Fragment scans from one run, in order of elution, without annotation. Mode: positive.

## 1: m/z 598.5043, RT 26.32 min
# m/z	INTENSITY
311.234	100
243.058	66
288.251	4
356.365	4
580.427	4
543.284	3
541.721	2

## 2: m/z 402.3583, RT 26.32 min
# m/z	INTENSITY
313.301	100
174.148	88
402.353	62
269.247	46
312.297	42
283.263	32
311.294	14
156.138	11
361.963	5
384.346	3

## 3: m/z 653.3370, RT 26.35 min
# m/z	INTENSITY
369.182	100
597.216	34
447.169	29
181.026	23
541.157	20
653.343	19
621.311	5
353.187	5
409.062	4
329.097	4
391.107	4
147.117	4
184.072	3
267.150	3
117.010	3
367.202	3
245.093	3
311.291	2
383.201	2

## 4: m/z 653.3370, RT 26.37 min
# m/z	INTENSITY
597.276	100
541.313	11
369.254	9
447.261	7
385.127	3
391.098	2
298.310	2

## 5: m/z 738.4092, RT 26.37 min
# m/z	INTENSITY
738.408	100
548.272	24
213.125	15
184.073	2
191.143	2
530.261	2
695.352	1
547.263	1
532.279	1
549.277	1
723.379	1
340.128	1

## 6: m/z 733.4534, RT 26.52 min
# m/z	INTENSITY
183.987	100
715.507	20
184.883	8
676.308	8
714.607	7
689.316	5
701.057	5
716.583	5
596.100	4
677.530	4
675.477	4
672.893	3
692.022	3
673.578	3
357.119	3
165.983	3
608.934	3
645.614	3
587.400	3
699.202	3
649.280	3
643.641	3
590.864	2
630.121	2
588.845	2
186.000	2
594.767	2
462.894	2
586.269	2
690.295	2
648.121	2
450.016	2

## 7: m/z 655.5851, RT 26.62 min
# m/z	INTENSITY
543.189	100
599.253	81
369.182	47
313.120	26
600.256	19
181.026	14
341.150	11
544.193	10
283.107	9
487.127	8
370.182	7
334.671	5
368.065	5
144.964	4
580.742	4
605.063	4
315.257	4
293.980	4
539.814	4
604.750	4

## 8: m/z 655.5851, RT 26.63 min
# m/z	INTENSITY
599.280	100
637.378	14
600.311	10
543.273	10
638.496	3
370.990	2
595.326	2
393.066	2

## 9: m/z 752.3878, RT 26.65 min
# m/z	INTENSITY
722.340	100
752.386	73
562.251	39
184.073	28
213.124	13
720.396	8
532.204	7
696.324	5
506.189	5
737.359	4
191.143	4
654.495	4
724.393	3
695.315	2
563.254	2
653.492	2

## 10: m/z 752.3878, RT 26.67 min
# m/z	INTENSITY
562.298	100
696.416	39
722.366	28
653.505	27
737.547	25
734.632	18
736.407	16
184.024	15
546.409	15
733.935	13
708.562	12
695.545	9
693.701	9
544.112	7
709.640	7
654.588	7
563.505	6
652.547	5
720.578	5
735.485	5
694.531	5
750.688	5
691.450	5
724.506	5
692.450	4
506.219	4
545.162	3
710.485	3
364.345	3
719.538	3
677.537	3
723.311	3
731.320	3
564.616	3
667.092	3
664.540	3

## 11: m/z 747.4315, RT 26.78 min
# m/z	INTENSITY
183.988	100
730.544	15
185.066	15
689.423	6
739.262	5
478.995	5
688.156	4
607.729	4
712.639	4
632.527	4
663.133	4
731.434	3
548.289	3
705.866	3
704.405	3
630.149	3
628.104	3
665.698	3
186.036	2
729.627	2
563.640	2
678.359	2

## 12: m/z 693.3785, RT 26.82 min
# m/z	INTENSITY
184.017	100
505.403	95
674.760	47
632.858	34
649.685	30
533.411	29
675.621	28
482.438	25
455.033	23
451.532	20
608.447	20
635.568	20
651.095	17
569.667	17
621.252	17
619.966	14
527.010	12
606.108	12
490.126	12
657.178	11
681.322	11
248.260	10
663.530	10
613.650	10
660.391	9
637.375	9
595.619	9
517.564	9
491.263	9
634.902	9
381.193	9
281.210	8
346.963	8
409.366	8
486.396	8
304.126	8

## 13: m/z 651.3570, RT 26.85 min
# m/z	INTENSITY
353.187	100
595.294	89
651.356	63
539.231	21
165.031	17
297.124	12
241.062	7
184.073	7
283.263	5
219.174	5
324.217	4
243.114	4
253.098	2

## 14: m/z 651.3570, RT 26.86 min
# m/z	INTENSITY
595.320	100
353.152	11
539.366	3

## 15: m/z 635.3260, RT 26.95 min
# m/z	INTENSITY
579.361	100
523.250	20
241.206	17
219.138	16
271.222	9
616.879	8
467.254	7
617.802	5
580.061	4
549.885	4
577.171	3
561.717	3
361.208	2

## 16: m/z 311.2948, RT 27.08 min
# m/z	INTENSITY
311.292	100
293.220	37
275.300	11
251.204	5
265.133	4
279.306	3
253.217	3
255.310	3
247.170	3
191.224	3
269.155	2
294.227	2
235.253	2
167.163	2
252.049	2
233.129	2
223.191	1
266.146	1
151.121	1
210.963	1
123.129	1
283.229	1
137.121	1
267.279	1
209.220	1
207.106	1
135.077	1
205.213	1
197.167	1
127.075	1
163.143	1
121.015	1
169.181	1
199.257	1

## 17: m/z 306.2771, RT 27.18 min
# m/z	INTENSITY
289.267	100
288.202	82
262.278	37
222.249	28
278.885	25
180.898	20
167.079	18
195.017	18
124.069	17
186.997	15
243.157	14
264.252	14
290.966	14
138.082	14
247.966	13
180.137	11
149.194	11
220.030	10
264.954	9
274.178	9
278.175	9
152.077	9
258.017	8
89.058	6
230.289	6
178.128	6

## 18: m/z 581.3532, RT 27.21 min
# m/z	INTENSITY
337.023	100
525.178	79
393.085	78
469.117	35
147.116	24
184.073	24
239.046	16
163.017	5
185.077	4
415.057	4
581.350	4
172.160	4
315.048	4
441.058	4
143.027	3

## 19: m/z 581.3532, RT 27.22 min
# m/z	INTENSITY
525.224	100
563.520	28
526.279	13
521.182	9
523.308	9
562.844	8
184.049	8
564.393	8
524.292	7
522.065	5
537.192	4
545.217	4
311.279	4
546.421	3
337.268	3
497.235	3
469.163	3
409.263	3
483.285	3
402.297	3
477.262	3
538.536	2
518.813	2
363.338	2
421.400	2
505.141	2

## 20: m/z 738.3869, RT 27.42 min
# m/z	INTENSITY
738.388	100
184.073	34
548.250	10
532.277	9
229.099	4
213.124	2
682.347	1
185.078	1

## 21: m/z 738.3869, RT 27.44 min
# m/z	INTENSITY
548.280	100
682.466	35
532.326	14
184.002	10
719.601	9
681.412	9
695.381	7
680.647	7
229.095	6
720.431	5
694.670	4
639.459	4
549.175	4
678.558	3
679.516	3
696.333	3
721.475	3
531.337	2
547.220	2
723.542	2

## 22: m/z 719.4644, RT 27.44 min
# m/z	INTENSITY
184.073	100
191.143	27
192.146	19
185.076	11
530.261	5
135.080	5
664.334	4
676.333	4
704.366	4
193.149	4
125.000	3
663.326	3
149.096	3
213.125	2
474.200	2

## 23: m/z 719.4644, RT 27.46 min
# m/z	INTENSITY
702.488	100
184.024	19
664.351	17
646.565	15
663.438	12
645.919	11
701.554	10
530.270	4
534.277	4
533.364	4
676.458	3
532.301	3
677.487	3
704.476	2
590.435	2
192.088	2

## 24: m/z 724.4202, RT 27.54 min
# m/z	INTENSITY
724.412	100
533.328	97
532.357	36
534.299	32
213.109	3
535.295	3
364.345	2

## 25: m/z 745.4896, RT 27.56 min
# m/z	INTENSITY
183.986	100
745.488	70
555.367	16
685.547	15
554.420	13
727.638	11
689.442	11
647.687	7
726.640	6
644.399	6
191.136	6
686.667	5
700.545	5
504.461	5
707.441	5
572.270	4
603.675	4
683.064	4
609.372	4
378.158	4
633.312	4
660.024	4
661.134	3
461.181	3
724.265	3
687.575	3
425.312	3
674.998	3
464.528	3
526.546	3
728.558	3
542.626	3
622.512	2
701.945	2
625.309	2
672.523	2

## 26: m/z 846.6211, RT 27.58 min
# m/z	INTENSITY
661.694	100
828.475	35
759.586	18
787.598	17
829.431	16
748.690	13
761.310	10
184.041	9
742.722	8
783.471	8
802.440	8
564.200	8
810.684	8
562.220	8
785.649	7
790.474	6
788.567	6
663.467	6
687.642	5
786.367	5
465.440	5
679.390	4
832.992	4
811.539	3
685.220	3
605.547	3
803.453	3
368.013	3
711.355	3
676.603	3
585.412	3
740.562	3
818.914	3
726.796	3
482.755	3
655.631	3

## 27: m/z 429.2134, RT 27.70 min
# m/z	INTENSITY
429.210	100
98.984	50
208.953	34
318.922	6
370.963	6
359.028	5
317.085	4
341.017	3
371.957	3
361.962	2
149.044	2

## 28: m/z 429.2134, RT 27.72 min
# m/z	INTENSITY
318.877	100
340.911	11
319.845	9
371.055	7
208.904	6
317.119	6
411.100	4
402.074	4
369.227	2

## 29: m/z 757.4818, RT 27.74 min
# m/z	INTENSITY
697.616	100
739.234	68
698.707	59
184.062	22
700.502	19
740.514	19
311.335	18
672.390	16
566.288	12
565.467	12
659.382	12
701.515	11
748.550	11
713.778	11
727.303	11
620.934	10
491.186	9
696.754	9
699.673	9
567.242	9
671.422	8
677.323	7
509.406	7
312.338	7
603.479	7
571.062	7
579.006	7
639.212	7
569.337	6
568.388	6
679.450	6
573.573	6
695.435	6
715.407	6
552.464	6
572.297	5

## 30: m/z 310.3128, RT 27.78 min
# m/z	INTENSITY
293.299	100
275.289	53
240.300	4
254.247	4
292.313	3
184.200	3
268.283	3
191.141	2
205.156	2
198.154	2
163.131	2
156.140	2

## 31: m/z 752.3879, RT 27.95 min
# m/z	INTENSITY
752.387	100
562.251	45
530.262	11
709.366	9
695.315	4
708.361	4
213.125	3
245.114	3
184.073	3
546.258	3
563.254	2
694.346	2
191.143	2
548.274	2
340.126	2
652.300	2
654.495	1

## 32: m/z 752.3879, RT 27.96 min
# m/z	INTENSITY
562.291	100
530.278	62
708.409	52
709.402	19
653.529	10
695.341	9
694.382	7
546.233	7
696.389	7
548.376	5
736.302	3
737.448	3
563.328	2
734.484	2
723.475	2
477.311	2

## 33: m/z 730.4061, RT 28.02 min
# m/z	INTENSITY
712.259	100
670.374	86
702.514	84
674.446	81
496.360	81
645.162	68
524.395	63
266.212	56
657.284	55
685.676	40
713.554	40
468.324	39
671.555	37
673.687	24
618.281	24
686.471	23
207.171	23
184.077	23
640.296	23
641.259	22
238.289	22
526.370	22
539.164	22
510.369	21
371.154	21
506.219	20
628.053	18
511.312	18
540.342	17
347.261	17
582.774	17
586.361	15
567.286	15
630.270	14
370.181	14
440.450	14

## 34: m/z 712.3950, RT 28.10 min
# m/z	INTENSITY
684.436	100
712.401	46
656.411	16
522.302	16
600.404	14
653.454	13
203.122	11
685.545	8
694.705	7
591.572	7
703.863	5
549.654	5
693.575	5
563.221	5
626.917	5
564.407	4
325.190	3
283.277	3
682.937	3
587.707	3
670.980	3
675.905	3
226.244	3
613.768	3
466.057	3
460.254	3
383.342	3
550.337	3
318.089	3
669.539	2
630.241	2
681.354	2
680.293	2
558.280	2
451.298	2
686.326	2

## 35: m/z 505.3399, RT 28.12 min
# m/z	INTENSITY
487.368	100
496.876	68
488.330	36
431.324	15
444.693	13
461.078	12
445.418	12
447.217	10
417.430	9
489.093	9
446.327	8
443.080	8
283.277	7
363.354	6
474.463	5
421.038	5
377.367	5
311.011	5
355.295	5
296.182	4
469.388	4
478.225	4
369.400	4
419.773	4
448.807	4
462.449	4
459.253	3
472.065	3
432.414	3
393.133	3
370.999	3
222.046	3
329.359	3
473.308	3
475.335	3
243.071	3

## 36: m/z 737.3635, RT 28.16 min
# m/z	INTENSITY
694.399	100
681.472	3
680.416	3
545.359	2
719.662	2
695.310	2

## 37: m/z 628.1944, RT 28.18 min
# m/z	INTENSITY
452.976	100
191.143	78
177.127	44
133.086	30
368.880	29
451.979	26
146.981	26
311.293	25
439.333	17
300.223	16
350.868	16
353.040	16
542.892	15
471.987	13
598.594	12
106.888	11
326.238	11
394.842	11
559.355	11
348.236	10

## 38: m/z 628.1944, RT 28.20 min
# m/z	INTENSITY
341.362	100
568.826	46
342.343	44
567.820	40
610.454	36
543.156	29
523.414	27
572.546	25
541.216	22
269.254	19
289.140	18
452.238	17
609.531	15
267.331	15
584.172	15
569.622	14
255.165	13
474.537	13
617.300	13
571.276	13
438.292	13
387.109	12
344.155	11
241.255	11
329.356	11
530.255	11
298.155	11
257.272	10
544.110	10
554.621	10
286.125	9
585.834	9
325.182	9
317.279	9
592.714	9
537.267	8

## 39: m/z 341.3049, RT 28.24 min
# m/z	INTENSITY
341.310	100
285.285	38
267.248	23
109.138	7
249.278	7
95.093	7
111.149	7
323.224	6
123.076	5
137.162	4
83.102	3
165.190	2
281.267	2
193.234	2
85.121	1
201.250	1
209.211	1
285.978	1
299.126	1
167.083	1
257.239	1
325.072	1
153.085	1
227.254	1
229.235	1
309.287	1
195.183	1

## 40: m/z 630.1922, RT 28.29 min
# m/z	INTENSITY
612.240	100
543.439	43
525.398	29
556.180	29
544.815	22
612.990	18
625.290	13
490.167	11
459.499	11
484.408	10
284.348	10
542.107	10
498.348	9
613.808	9
453.036	8
454.067	8
585.849	8
571.541	8
510.173	8
422.420	8
594.025	7
587.910	7
438.283	7
255.277	6
522.941	6
583.877	6
532.349	6
196.162	6
538.577	6
565.978	6
242.143	6
527.835	6
618.344	6
375.382	6
572.145	6
468.548	6

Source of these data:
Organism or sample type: Homo sapiens
MS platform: LTQ Orbitrap Velos
Time: 0 h
Method: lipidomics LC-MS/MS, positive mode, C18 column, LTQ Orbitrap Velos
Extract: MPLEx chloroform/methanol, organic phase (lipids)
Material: cultured lung cells, lipid extract
Strain: Calu-3
Treatment: mock infection
Study: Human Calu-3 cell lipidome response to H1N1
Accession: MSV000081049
